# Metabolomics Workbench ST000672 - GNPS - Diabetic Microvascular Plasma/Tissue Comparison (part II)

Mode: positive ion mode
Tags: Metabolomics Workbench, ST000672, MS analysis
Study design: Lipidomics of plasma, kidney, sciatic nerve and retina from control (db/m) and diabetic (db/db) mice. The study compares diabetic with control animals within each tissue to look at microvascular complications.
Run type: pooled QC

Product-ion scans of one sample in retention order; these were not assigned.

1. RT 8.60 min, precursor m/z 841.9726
184.0733,1000
264.2688,45
265.2710,29
643.6552,51
660.6617,34
661.6632,256
678.6715,39
679.6740,160
782.6241,33
815.6951,49
816.6938,61
823.7148,565
837.6700,73
838.6812,86
839.0291,24

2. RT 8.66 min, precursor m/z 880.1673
146.9806,58
184.0730,224
661.6046,80
683.5943,71
709.6047,62
738.6479,84
739.6508,151
807.5959,65
808.5880,122
833.5802,58
833.6038,62
834.6088,96
844.6719,238
857.5671,60
866.6570,1000
867.6625,848
868.6586,147
870.6950,58
870.7203,82
871.6887,118
876.6436,61
880.1650,521

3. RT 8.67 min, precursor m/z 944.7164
184.0729,313
604.3019,49
824.5540,41
824.5888,42
843.6553,58
844.6753,1000
845.6797,689
857.6646,132
884.6178,107
884.6484,142
900.6274,75
900.6558,66
927.7916,47

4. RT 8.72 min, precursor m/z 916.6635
184.0742,7
711.6254,12
733.6102,117
815.6990,6
821.4783,11
829.7164,8
857.6022,120
858.6923,43
870.6900,10
916.6729,1000

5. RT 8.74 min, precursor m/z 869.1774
146.9814,72
184.0731,935
504.3441,65
663.6165,89
683.5896,78
684.5945,149
685.5987,270
686.6018,78
709.6090,93
710.6123,89
807.5793,115
808.5796,104
809.5904,300
810.5901,150
833.5957,104
834.5933,84
844.6777,897
845.6801,758
846.6864,78
866.6582,1000
867.6627,899
869.1698,566

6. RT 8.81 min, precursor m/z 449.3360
59.0637,575
306.1259,12
308.1522,77
321.2030,51
322.2144,6
336.1804,110
350.3395,42
428.8308,56
449.3349,1000

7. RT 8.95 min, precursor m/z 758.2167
73.0595,12
147.0709,64
184.0746,208
221.0825,41
267.0066,60
281.0524,255
283.2521,23
295.0925,55
326.9639,33
339.2900,78
339.3082,38
341.0124,144
355.0685,69
367.3200,18
392.2785,36
420.3287,38
429.0850,152
503.1056,168
503.1331,21
545.4536,21
756.1539,38
758.2188,1000

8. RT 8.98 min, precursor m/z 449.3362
58.8881,31
59.0636,1000
86.0986,25
88.1173,13
166.0774,17
293.1747,160
307.1789,47
321.2134,934
322.2119,628
393.3143,464
394.2937,239
407.3154,27

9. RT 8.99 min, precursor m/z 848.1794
124.9988,48
184.0735,1000
185.0769,257
186.0782,154
662.6198,129
663.6135,71
675.6165,28
760.5654,30
760.6118,36
761.5820,73
778.6157,49
789.5961,41
790.6228,89
815.7044,86
829.7186,48
836.6712,38
837.6423,51
837.6694,38
837.6988,82
844.6884,34
844.9561,48
848.1698,103

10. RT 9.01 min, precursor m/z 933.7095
184.0738,120
185.0742,19
186.0791,21
244.9905,19
711.6220,13
831.6688,17
832.6824,14
845.6892,77
846.6862,512
858.7039,18
873.6813,23
873.7272,15
874.6601,14
874.7198,206
875.7201,1000
881.6556,17
894.6697,14
894.7028,47
895.6959,17
896.7053,27
930.6960,18
933.7125,842

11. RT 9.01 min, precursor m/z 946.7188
184.0739,111
845.6757,35
858.6910,47
859.6937,375
872.7198,6
873.7032,10
946.7236,1000

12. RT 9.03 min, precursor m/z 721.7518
88.1129,64
155.0081,30
184.0742,53
337.2764,63
338.2680,54
340.2906,24
342.3081,24
397.2744,68
421.3727,26
424.3929,20
424.4066,50
577.5269,31
579.5366,55
580.5377,24
602.5322,16
605.5466,16
606.5517,1000
634.6531,62
686.6120,490
704.5158,39
704.6201,149
721.7458,389

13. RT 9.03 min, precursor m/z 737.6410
59.0661,167
179.0025,44
184.0759,59
431.2806,23
437.3723,68
438.3638,68
465.3867,47
466.3631,24
549.4709,26
684.5850,57
702.5670,173
702.5988,72
737.6365,1000

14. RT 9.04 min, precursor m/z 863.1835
184.0714,872
185.0768,349
504.3468,453
545.4550,407
548.4725,451
549.4828,998
563.4660,566
571.4760,482
575.5002,433
577.5115,485
589.4791,912
690.6511,361
827.7195,561
828.6965,422
844.6693,533
845.6898,347
846.7147,640
852.6501,830
853.6286,589
858.6840,695
859.6997,368
863.1921,1000

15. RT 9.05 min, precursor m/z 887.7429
184.0734,426
185.0771,137
186.0748,137
340.2959,151
573.5002,121
574.4943,138
575.5113,235
576.5084,159
588.4795,241
589.4821,327
590.4801,669
602.5352,221
616.4954,195
616.5190,165
690.6412,353
690.6656,227
821.6289,144
870.7098,237
878.7148,142
880.6721,1000
881.6818,195
885.7350,118

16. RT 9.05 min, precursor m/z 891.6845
504.3443,121
573.4861,18
574.4943,41
575.5101,33
576.5053,60
590.4526,112
591.4534,25
600.5038,15
601.5246,20
602.5195,45
689.6504,49
707.5012,38
708.0090,26
750.5544,22
851.5840,23
856.7395,127
872.6977,35
872.7188,17
873.7134,20
874.7377,30
874.7689,22
891.6804,1000

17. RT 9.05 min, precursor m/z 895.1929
146.9818,120
184.0728,80
467.2517,31
689.6432,236
690.6454,138
711.6238,690
712.6260,643
835.6119,889
836.6204,1000
872.7104,49
873.7147,59
892.8020,34
895.1911,146

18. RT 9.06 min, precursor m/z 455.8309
86.0997,15
125.0006,26
162.9445,14
166.0667,10
319.1999,24
320.1972,15
321.2096,1000
339.2233,13
407.3166,198
455.8315,407

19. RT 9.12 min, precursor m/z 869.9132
184.0736,758
575.5038,59
587.4670,62
589.4825,51
613.4792,113
664.6268,59
683.5964,51
684.5898,41
686.6058,141
689.7001,42
711.6242,56
807.5927,106
809.5932,42
810.6081,283
835.6068,101
844.6760,820
845.6773,101
851.7453,141
865.7146,47
866.6611,1000
866.9009,39
867.6591,153

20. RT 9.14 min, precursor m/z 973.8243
184.0733,79
872.7087,1000
873.7144,68
874.7156,23
894.6836,17
973.8309,106

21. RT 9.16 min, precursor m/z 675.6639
360.3521,255
640.6273,1000
658.6382,21
675.6646,111

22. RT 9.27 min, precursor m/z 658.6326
311.0409,23
360.3495,167
504.3414,17
585.5750,28
640.5948,77
640.6304,1000

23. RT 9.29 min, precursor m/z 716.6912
59.0628,44
71.0887,15
88.1142,74
184.0678,99
265.1913,48
325.2812,21
339.2917,417
378.2702,104
378.2862,83
392.3012,47
462.3263,89
575.5061,439
575.5241,180
575.5538,263
601.4955,160
601.5239,974
699.5416,31
699.5976,157
716.7014,1000

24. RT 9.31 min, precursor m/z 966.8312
252.2641,15
264.2681,109
282.2787,12
401.2917,14
530.5265,106
532.5475,22
548.5408,226
558.5530,22
566.5544,36
649.5101,16
682.5617,12
712.6055,27
836.6499,23
872.7187,19
894.6931,37
895.6885,31
895.7115,22
908.6808,20
931.7658,46
931.7952,14
948.8191,1000
966.8264,617

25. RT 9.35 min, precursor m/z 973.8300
184.0726,64
872.7078,1000
873.7109,63
874.7148,22
886.7272,21
894.6904,26
929.6902,11
973.8167,225

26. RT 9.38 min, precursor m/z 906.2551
207.0334,11
221.0841,24
266.9998,15
281.0504,40
295.1006,15
341.0177,45
355.0711,121
400.9780,8
415.0356,12
429.0880,142
577.5190,10
607.4984,17
651.1420,10
847.7004,14
870.7614,28
871.7463,14
871.7641,9
889.2372,17
889.7751,12
894.6944,29
895.7163,12
906.2520,1000

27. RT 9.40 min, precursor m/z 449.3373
59.0633,600
102.1300,25
322.2133,17
343.0250,36
350.3412,45
366.2187,28
449.3404,1000

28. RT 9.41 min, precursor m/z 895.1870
146.9813,109
184.0732,33
467.2560,46
576.5049,40
577.5140,82
602.5226,49
603.5259,56
604.5373,38
689.6469,208
690.6465,122
711.6246,786
712.6288,457
835.6180,1000
836.6213,916
859.7589,106
891.8469,30
892.8260,43
895.1942,213

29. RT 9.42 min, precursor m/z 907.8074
59.0631,258
575.4983,217
576.5008,434
577.5109,140
578.5143,286
592.5332,241
603.5305,247
604.5330,250
607.4881,379
608.4839,224
608.5058,464
610.4593,141
634.5098,333
636.5319,148
711.6295,145
849.7092,145
872.7667,170
872.7892,187
890.7023,402
890.7780,185
894.6967,1000
895.6971,261

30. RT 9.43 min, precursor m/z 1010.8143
264.2686,58
311.2578,23
313.2725,43
427.3106,17
546.5256,16
549.4926,49
551.5052,18
562.5540,15
564.5377,14
574.5538,132
576.5654,22
592.5680,128
602.5891,41
610.5865,11
620.5988,37
923.7165,11
992.8477,1000

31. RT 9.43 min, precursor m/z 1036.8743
264.2686,43
313.2741,14
399.2750,17
427.3043,31
562.5579,16
574.5555,114
575.5038,23
576.5705,17
592.5648,154
600.5683,14
602.5887,25
610.5764,44
618.5821,13
620.5967,51
638.6096,21
1018.8616,1000
1036.8645,524

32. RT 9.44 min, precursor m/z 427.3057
69.0754,74
83.1012,54
95.0920,173
121.1024,358
127.0387,67
139.1122,105
185.1158,362
265.2499,482
427.3074,1000

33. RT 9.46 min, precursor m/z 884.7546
88.1135,107
184.0730,736
185.0768,35
504.3427,49
573.4850,189
599.5045,147
601.5156,101
602.5131,50
711.6193,51
712.6307,84
713.6438,45
743.6899,50
825.5744,44
835.6282,55
836.6193,143
837.6191,42
866.7716,98
867.6946,142
872.7085,610
873.7134,1000
874.7144,570

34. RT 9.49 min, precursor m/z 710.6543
81.0688,15
252.2695,18
264.2690,293
311.2496,13
311.2659,46
325.2812,37
325.2898,14
339.2911,295
411.3438,11
411.3828,411
425.3945,87
437.3658,16
439.4070,98
439.4300,24
518.5204,38
530.5283,78
532.5377,35
548.5377,61
577.5161,45
675.6287,1000
693.6267,20

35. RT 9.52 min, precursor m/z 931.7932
59.0635,18
184.0739,79
185.0783,11
844.6730,125
872.7132,61
873.7108,1000
931.8002,763

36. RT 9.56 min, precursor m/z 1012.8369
265.2539,14
285.2411,12
313.2724,135
339.2897,38
383.2763,11
391.2832,12
401.2873,34
409.2988,18
427.3046,80
429.3221,20
549.4881,34
551.5027,116
577.5186,85
594.5787,28
595.5314,13
612.5931,60
622.6060,12
640.6217,30
872.7079,15
925.7386,11
994.8611,21
1012.8369,1000

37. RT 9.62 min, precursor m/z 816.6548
184.0733,77
237.2207,17
245.2258,12
261.2219,11
263.2368,37
283.2262,12
311.2584,17
337.2758,17
517.4247,84
519.4407,1000
521.4555,86
543.4399,19
545.4558,867
547.4721,104
571.4705,74
573.4868,787
575.4999,56
599.5026,308
601.5173,75
781.6671,44
799.6793,314
814.0964,24

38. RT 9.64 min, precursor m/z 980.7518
207.0307,16
221.0850,49
281.0519,73
291.2290,74
295.1000,17
341.0201,58
347.2563,23
355.0674,59
415.0382,26
429.0883,96
430.0880,59
503.1054,62
504.1067,44
655.4948,103
822.6588,15
895.6911,74
898.6959,30
898.7252,17
922.7171,25
963.7279,1000
964.2483,37
980.7532,271

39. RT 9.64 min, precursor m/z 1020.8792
264.2672,83
427.3085,21
537.5226,14
558.5621,30
560.5706,9
576.5655,130
590.5884,10
594.5823,19
602.5876,85
604.6008,57
620.5995,26
630.6152,13
1002.8658,799
1020.8732,1000

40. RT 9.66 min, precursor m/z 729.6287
135.1195,12
184.0742,14
248.2508,12
264.2566,8
265.2505,26
265.2763,7
293.3043,21
339.2906,244
340.2947,250
390.2760,120
391.2828,114
462.2971,30
463.3063,18
465.3233,11
546.4582,12
570.5360,7
587.5289,10
588.5412,116
614.5307,18
711.5413,10
711.5814,18
729.6305,1000

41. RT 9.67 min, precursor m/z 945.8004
184.0742,119
185.0784,17
597.4955,19
600.5005,27
601.5107,23
602.5151,47
618.5208,24
620.5212,14
646.5435,36
647.5022,14
648.5591,14
648.5848,16
762.6392,16
844.6839,343
858.6882,638
872.7117,123
872.7435,34
886.7237,57
887.7271,930
896.7341,49
910.7820,43
945.7938,1000

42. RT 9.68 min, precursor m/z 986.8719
88.1136,53
184.0723,25
505.3641,8
728.5829,7
844.6589,12
847.7041,10
872.6932,15
885.7044,15
885.7375,10
886.6985,7
886.7274,49
887.7120,7
887.7331,50
895.7347,10
896.7351,8
898.7218,54
899.7253,355
926.6280,22
926.6666,15
969.6115,8
969.6971,10
986.8660,1000

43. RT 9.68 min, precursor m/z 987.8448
88.1150,21
184.0724,80
480.3243,18
504.3468,14
590.4550,10
702.5778,18
872.7122,175
874.6853,11
886.7220,1000
886.7934,27
887.7014,10
899.7275,50
900.7322,682
970.6599,10

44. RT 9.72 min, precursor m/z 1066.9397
264.2683,23
265.2657,20
427.3052,62
602.5815,34
603.5889,63
604.5936,59
605.6064,11
620.5947,25
621.6008,62
622.6097,93
639.6063,12
640.6216,154
648.6179,10
666.6382,15
1047.8983,11
1048.8993,1000

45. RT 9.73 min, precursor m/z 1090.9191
264.2671,31
427.3047,22
616.5994,19
628.6006,138
630.6153,25
646.6107,141
648.6281,19
664.6203,20
666.6445,10
1072.9066,1000
1090.9103,725

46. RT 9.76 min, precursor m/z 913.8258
88.1138,1000
89.1157,108
184.0736,175
601.5168,432
602.5205,806
614.4854,59
633.3894,52
772.7132,53
896.7380,461

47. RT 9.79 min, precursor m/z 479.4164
88.0702,12
88.1135,1000
89.1165,227

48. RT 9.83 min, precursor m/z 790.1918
124.9991,23
184.0726,723
185.0746,103
247.2466,29
264.2679,44
491.4041,30
517.4263,57
517.4590,31
523.4626,52
549.4779,32
551.4978,32
573.4945,22
603.5134,45
604.5262,22
605.5489,1000
610.5935,23
675.6373,130

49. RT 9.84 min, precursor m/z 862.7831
88.1134,302
184.0746,7
549.4973,7
575.5029,78
577.5168,58
603.5300,116
761.5858,19
845.7093,26
860.0223,7
862.7777,1000

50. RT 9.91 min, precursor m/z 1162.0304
88.1142,11
264.2679,18
427.2925,15
612.6161,20
614.6249,13
630.6124,109
648.6136,8
648.6379,21
1044.9303,22
1056.9071,681
1057.2462,7
1062.9468,17
1074.9237,227
1096.9049,74
1096.9393,33
1101.7854,20
1101.8748,33
1144.9443,23
1158.3204,10
1162.0232,1000

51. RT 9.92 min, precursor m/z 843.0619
184.0724,373
185.0759,39
233.1865,48
313.2750,51
523.4692,180
543.4344,169
543.4586,37
545.4458,52
545.4684,85
547.4703,123
551.5126,37
569.4560,339
571.4849,45
573.4860,145
575.4975,420
577.5153,1000
599.4932,89
603.5209,63
825.6542,46
825.6989,157
827.7004,89
839.9875,37

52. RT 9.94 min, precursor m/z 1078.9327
264.2678,15
265.2726,8
427.3057,6
428.3111,8
614.6143,7
615.6218,8
616.5993,12
616.6245,7
630.6178,8
631.6218,15
632.6276,47
633.6345,88
634.6361,88
649.6303,13
650.6424,85
651.6467,213
652.6484,186
1060.9298,343
1075.5032,8
1078.9432,1000

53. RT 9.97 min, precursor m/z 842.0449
123.1114,68
184.0747,1000
544.5466,71
554.5104,108
657.6377,78
702.6719,202
768.7015,127
768.7326,296
839.1411,353

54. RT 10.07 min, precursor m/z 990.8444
88.1131,119
184.0746,10
185.0743,5
548.4729,13
549.4810,6
550.4873,9
826.6832,8
826.7116,8
873.6971,5
875.6938,11
875.7286,24
889.7521,7
902.7416,37
902.7704,12
903.7479,154
930.6904,10
972.6633,7
973.6653,60
990.8386,1000

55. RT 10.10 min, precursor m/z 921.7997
293.2277,29
311.2385,49
312.2405,38
313.2723,36
337.2721,29
575.5030,674
576.5062,1000
577.5182,27
600.5124,33
602.5237,31
604.5344,29
606.5510,31
619.5329,23
622.5503,23
623.5039,90
624.5054,241
647.5066,116
648.5065,304
650.5148,41
886.7469,44
904.7430,277
918.8199,29

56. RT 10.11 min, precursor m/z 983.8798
102.1295,216
103.1334,35
116.1055,6
116.1415,7
129.1036,6
184.0725,12
221.0781,8
343.0190,26
347.2774,5
431.0734,26
825.6769,28
825.7033,8
896.7010,50
900.7028,8
900.7297,63
901.7408,17
951.7802,9
980.7424,13
983.8757,1000

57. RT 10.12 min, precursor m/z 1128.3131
221.0868,31
267.0098,6
281.0533,39
295.1048,12
341.0168,22
355.0697,96
369.1147,9
400.9831,8
415.0322,12
429.0905,108
489.0453,6
503.1049,34
577.1191,10
652.6488,6
1095.2410,7
1109.9379,7
1110.9520,24
1111.2424,12
1111.2628,16
1111.3026,12
1124.6637,7
1128.3137,1000

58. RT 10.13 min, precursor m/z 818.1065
166.0650,75
184.0711,1000
185.0766,302
186.0679,139
573.5052,35
575.5164,70
633.5753,257
633.6079,165
730.5617,79
760.5605,40

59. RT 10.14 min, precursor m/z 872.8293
121.1015,20
135.1168,24
149.1323,19
184.0733,55
237.2211,42
245.2262,39
263.2366,109
265.2524,50
311.2581,45
319.2631,29
337.2740,43
339.2893,62
573.4838,857
575.4992,930
577.0761,24
577.5126,92
599.4995,469
601.5146,1000
603.5240,77
837.7303,122
855.7380,714
869.9840,64

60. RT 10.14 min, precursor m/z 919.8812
88.1134,1000
89.1162,275
102.1289,48
665.4246,31
851.7032,28
859.7440,33

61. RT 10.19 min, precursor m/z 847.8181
261.2213,34
262.2247,17
263.2382,24
313.2749,27
547.4725,112
548.4766,205
549.4881,316
550.4907,547
551.5034,143
552.5068,261
573.4879,556
574.4910,1000
575.5031,380
576.5059,725
577.5190,38
578.5228,82
601.5176,63
602.5229,154
604.5363,25
812.7200,58
830.7314,239
845.0485,28

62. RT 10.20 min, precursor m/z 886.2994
184.0728,389
263.2374,31
573.4865,76
581.8271,57
587.5027,831
589.5185,1000
599.5026,225
601.5172,785
603.5329,65
615.5355,77
851.7435,37
869.7524,322
886.3043,70

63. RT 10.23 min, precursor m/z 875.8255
184.0738,17
263.2365,27
264.2409,15
265.2518,23
573.4867,20
574.4910,70
575.5026,625
576.5066,1000
577.5149,488
578.5197,643
579.5262,70
580.5259,51
599.5036,19
600.5059,101
601.5159,459
602.5211,726
603.5325,207
604.5372,367
690.6478,20
840.7454,49
858.7573,347
872.9855,34
